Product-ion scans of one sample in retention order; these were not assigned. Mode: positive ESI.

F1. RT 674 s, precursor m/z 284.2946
{89.0598, 6}, {284.2937, 1000}

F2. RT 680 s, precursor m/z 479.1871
{191.0359, 162}, {246.0910, 167}, {260.1067, 413}, {261.1144, 260}, {262.2525, 156}, {274.1222, 552}, {275.1298, 257}, {288.1380, 153}, {316.1690, 216}, {419.2934, 149}, {451.1649, 440}, {456.1699, 296}, {474.1807, 1000}, {479.1855, 242}

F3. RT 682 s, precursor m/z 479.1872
{191.0355, 163}, {246.0903, 208}, {260.1057, 479}, {261.1136, 256}, {274.1214, 505}, {275.1291, 203}, {288.1372, 168}, {316.1682, 240}, {341.0695, 106}, {395.1165, 100}, {451.1636, 456}, {456.1685, 295}, {474.1794, 1000}, {479.1848, 217}

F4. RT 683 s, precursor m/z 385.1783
{301.1575, 6}, {343.2617, 10}, {385.1790, 1000}

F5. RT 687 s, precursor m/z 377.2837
{69.0695, 26}, {109.1007, 10}, {111.1164, 14}, {171.0801, 33}, {173.0956, 167}, {199.1116, 11}, {213.1265, 17}, {225.1271, 11}, {253.1580, 19}, {264.1479, 11}, {265.1558, 42}, {266.1590, 36}, {267.1738, 138}, {377.2791, 1000}

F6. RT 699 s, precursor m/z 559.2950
{558.4422, 12}, {559.2933, 1000}

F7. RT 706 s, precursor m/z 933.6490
{53.9468, 6}, {61.9213, 7}, {123.0224, 7}, {255.1323, 7}, {319.1827, 9}, {591.7277, 7}, {615.8645, 8}, {692.7491, 8}, {717.6167, 8}, {808.7701, 9}, {912.6212, 8}, {933.6440, 1000}

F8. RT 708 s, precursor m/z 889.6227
{129.0905, 7}, {129.9727, 5}, {234.8290, 5}, {263.9353, 5}, {318.7788, 7}, {889.6179, 1000}

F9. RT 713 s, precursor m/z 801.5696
{801.5667, 1000}, {801.6927, 33}, {801.7515, 31}

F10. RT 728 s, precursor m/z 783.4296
{270.9849, 106}, {273.1791, 89}, {288.9948, 23}, {329.0268, 52}, {555.2189, 1000}, {556.2216, 180}, {783.4258, 497}

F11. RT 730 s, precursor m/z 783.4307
{270.9848, 116}, {273.1790, 92}, {288.9952, 21}, {329.0271, 51}, {555.2184, 1000}, {556.2214, 206}, {783.4246, 434}

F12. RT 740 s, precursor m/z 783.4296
{270.9846, 105}, {273.1787, 81}, {329.0252, 53}, {469.2765, 25}, {470.2775, 32}, {555.2182, 1000}, {556.2216, 144}, {783.4246, 476}

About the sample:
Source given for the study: environmental samples
MS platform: LTQ Orbitrap Elite
Sample: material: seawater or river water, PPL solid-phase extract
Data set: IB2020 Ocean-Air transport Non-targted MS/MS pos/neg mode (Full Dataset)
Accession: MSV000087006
